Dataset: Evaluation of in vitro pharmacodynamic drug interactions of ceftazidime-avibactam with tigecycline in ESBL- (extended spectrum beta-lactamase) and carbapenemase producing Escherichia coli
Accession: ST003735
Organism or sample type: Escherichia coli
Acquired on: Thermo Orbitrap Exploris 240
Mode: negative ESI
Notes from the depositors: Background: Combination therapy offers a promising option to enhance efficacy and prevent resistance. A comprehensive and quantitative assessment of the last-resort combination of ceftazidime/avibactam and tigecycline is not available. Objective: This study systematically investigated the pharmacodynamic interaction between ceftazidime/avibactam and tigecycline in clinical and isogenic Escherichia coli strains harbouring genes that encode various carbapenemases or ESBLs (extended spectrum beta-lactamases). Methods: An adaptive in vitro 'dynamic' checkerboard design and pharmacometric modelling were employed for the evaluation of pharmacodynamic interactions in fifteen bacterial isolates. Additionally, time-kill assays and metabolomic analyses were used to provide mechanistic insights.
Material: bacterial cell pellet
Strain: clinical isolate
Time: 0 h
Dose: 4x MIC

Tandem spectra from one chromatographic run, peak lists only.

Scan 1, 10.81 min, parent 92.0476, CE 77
dominant [33-100%]: 92.048
intermediate [8-33%]: 65.015	77.078	59.906

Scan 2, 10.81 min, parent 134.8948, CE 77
dominant [33-100%]: 134.895
intermediate [8-33%]: 99.926
minor [0-8%]: 86.684	81.521

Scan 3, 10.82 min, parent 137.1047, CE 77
dominant [33-100%]: 137.105
intermediate [8-33%]: 99.926	80.867

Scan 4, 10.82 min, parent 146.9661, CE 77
dominant [33-100%]: 61.988
minor [0-8%]: 45.993

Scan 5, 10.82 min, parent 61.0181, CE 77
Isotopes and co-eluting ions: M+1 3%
dominant [33-100%]: 61.018
minor [0-8%]: 41.941

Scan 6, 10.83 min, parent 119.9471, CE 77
dominant [33-100%]: 61.989
intermediate [8-33%]: 55.156	40.833	49.154	66.273	42.504

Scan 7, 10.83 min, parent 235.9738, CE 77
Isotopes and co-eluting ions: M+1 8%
dominant [33-100%]: 59.014
intermediate [8-33%]: 179.882	56.027	88.088

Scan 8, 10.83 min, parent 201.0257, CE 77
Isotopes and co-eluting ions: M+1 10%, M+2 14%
dominant [33-100%]: 59.014
minor [0-8%]: 201.026	157.036	68.031	144.128

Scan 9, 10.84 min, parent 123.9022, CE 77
dominant [33-100%]: 123.902
intermediate [8-33%]: 91.173	54.474	45.667	40.841

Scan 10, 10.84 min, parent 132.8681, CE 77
dominant [33-100%]: 132.868
minor [0-8%]: 128.451	50.515	116.415	115.767

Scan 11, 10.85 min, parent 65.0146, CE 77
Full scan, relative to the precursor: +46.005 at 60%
dominant [33-100%]: 65.015

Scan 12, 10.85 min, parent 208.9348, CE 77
dominant [33-100%]: 185.306	76.368	147.747	62.701	80.529	82.894

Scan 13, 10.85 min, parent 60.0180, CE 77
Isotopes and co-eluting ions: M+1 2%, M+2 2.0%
dominant [33-100%]: 60.017

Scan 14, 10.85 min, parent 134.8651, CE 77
dominant [33-100%]: 134.866	99.926
minor [0-8%]: 44.797	56.799	102.593	81.195

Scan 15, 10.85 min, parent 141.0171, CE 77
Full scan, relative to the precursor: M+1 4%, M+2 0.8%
dominant [33-100%]: 59.014

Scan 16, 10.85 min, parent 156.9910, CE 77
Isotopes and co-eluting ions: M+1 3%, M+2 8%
dominant [33-100%]: 59.014
minor [0-8%]: 111.192	63.411	59.446	67.891	85.484	64.142

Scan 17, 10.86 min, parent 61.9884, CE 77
dominant [33-100%]: 61.988
minor [0-8%]: 45.994

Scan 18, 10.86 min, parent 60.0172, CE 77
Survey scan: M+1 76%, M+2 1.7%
dominant [33-100%]: 60.017
minor [0-8%]: 59.014

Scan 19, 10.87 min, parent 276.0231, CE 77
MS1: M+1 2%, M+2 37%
dominant [33-100%]: 168.994	171.009	229.016	185.024
intermediate [8-33%]: 197.000	226.997	85.031	112.956	111.948	212.900

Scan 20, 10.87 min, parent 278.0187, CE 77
dominant [33-100%]: 170.989	173.005	62.265	233.026	68.211	249.536

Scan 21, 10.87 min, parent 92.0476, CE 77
dominant [33-100%]: 92.048
intermediate [8-33%]: 65.015	42.552	62.542	64.472

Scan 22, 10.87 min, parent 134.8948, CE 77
dominant [33-100%]: 134.895
intermediate [8-33%]: 99.926
minor [0-8%]: 112.154	116.873	77.933	55.021

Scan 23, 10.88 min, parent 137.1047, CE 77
dominant [33-100%]: 137.105
intermediate [8-33%]: 94.981	99.926	124.984	71.965	82.975

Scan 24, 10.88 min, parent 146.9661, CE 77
dominant [33-100%]: 61.988
minor [0-8%]: 45.994

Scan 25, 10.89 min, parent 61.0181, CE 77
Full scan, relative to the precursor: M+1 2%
dominant [33-100%]: 61.018

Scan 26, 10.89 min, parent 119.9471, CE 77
dominant [33-100%]: 61.989
intermediate [8-33%]: 95.949	65.919

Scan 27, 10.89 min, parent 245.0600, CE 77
dominant [33-100%]: 160.083	61.989	129.103
intermediate [8-33%]: 166.107	210.947	179.913

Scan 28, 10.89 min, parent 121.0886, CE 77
dominant [33-100%]: 121.089
intermediate [8-33%]: 64.630	42.660	107.895

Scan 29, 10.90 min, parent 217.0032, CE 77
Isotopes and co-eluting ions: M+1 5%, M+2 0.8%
dominant [33-100%]: 59.014
intermediate [8-33%]: 174.992	217.003
minor [0-8%]: 156.809

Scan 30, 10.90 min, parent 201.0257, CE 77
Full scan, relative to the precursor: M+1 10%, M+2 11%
dominant [33-100%]: 59.014
minor [0-8%]: 157.036	201.026	51.993	181.053

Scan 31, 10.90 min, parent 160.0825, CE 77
dominant [33-100%]: 160.083	98.063	143.056
intermediate [8-33%]: 115.090	85.059	84.051	74.016	70.041	94.121
minor [0-8%]: 101.139

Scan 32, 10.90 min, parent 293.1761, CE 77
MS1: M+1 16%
dominant [33-100%]: 221.155	236.106	220.148
intermediate [8-33%]: 192.116	71.014	113.090

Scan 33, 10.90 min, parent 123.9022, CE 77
dominant [33-100%]: 123.902
intermediate [8-33%]: 72.229	90.428
minor [0-8%]: 51.740	54.079

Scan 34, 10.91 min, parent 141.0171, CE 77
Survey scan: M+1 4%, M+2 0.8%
dominant [33-100%]: 59.014

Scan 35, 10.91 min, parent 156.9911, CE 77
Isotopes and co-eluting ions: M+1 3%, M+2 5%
dominant [33-100%]: 59.014
minor [0-8%]: 73.335	95.412	114.920	67.708

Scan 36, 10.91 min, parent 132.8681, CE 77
dominant [33-100%]: 132.868
minor [0-8%]: 48.178	47.217	52.024	41.105

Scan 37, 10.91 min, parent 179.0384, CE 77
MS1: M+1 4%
dominant [33-100%]: 122.676	69.749	73.921	71.456

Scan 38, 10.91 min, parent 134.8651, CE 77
dominant [33-100%]: 134.866
intermediate [8-33%]: 99.926
minor [0-8%]: 94.903

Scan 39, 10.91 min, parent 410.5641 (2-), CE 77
dominant [33-100%]: 134.048	519.744	185.227	116.283	314.966	233.814	188.459	439.861	396.135

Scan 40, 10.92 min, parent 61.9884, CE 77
dominant [33-100%]: 61.988
minor [0-8%]: 45.994

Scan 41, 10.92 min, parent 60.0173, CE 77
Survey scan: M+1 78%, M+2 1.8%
dominant [33-100%]: 60.017

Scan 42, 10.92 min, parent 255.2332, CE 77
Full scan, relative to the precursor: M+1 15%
dominant [33-100%]: 255.233
minor [0-8%]: 154.947

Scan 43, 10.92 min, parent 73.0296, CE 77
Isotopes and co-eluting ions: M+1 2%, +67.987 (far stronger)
dominant [33-100%]: 73.030

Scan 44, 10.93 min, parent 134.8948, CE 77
dominant [33-100%]: 134.895
intermediate [8-33%]: 99.926
minor [0-8%]: 41.904	40.981

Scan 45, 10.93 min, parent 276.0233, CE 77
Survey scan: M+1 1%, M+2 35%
dominant [33-100%]: 171.008	229.016	168.994	185.026	197.000	226.998
intermediate [8-33%]: 231.030	247.272	64.091	55.920

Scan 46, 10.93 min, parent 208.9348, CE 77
dominant [33-100%]: 50.375	99.316	122.543	66.005	50.695

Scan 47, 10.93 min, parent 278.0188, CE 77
dominant [33-100%]: 173.004	170.990	231.010	256.807

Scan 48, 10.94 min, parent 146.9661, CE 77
dominant [33-100%]: 61.988
minor [0-8%]: 45.993

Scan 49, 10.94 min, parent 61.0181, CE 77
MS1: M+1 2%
dominant [33-100%]: 61.018

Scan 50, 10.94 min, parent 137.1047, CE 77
dominant [33-100%]: 137.105
intermediate [8-33%]: 99.926	94.978

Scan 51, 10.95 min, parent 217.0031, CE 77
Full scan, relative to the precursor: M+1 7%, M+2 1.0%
dominant [33-100%]: 59.014
intermediate [8-33%]: 174.993	217.005
minor [0-8%]: 82.082
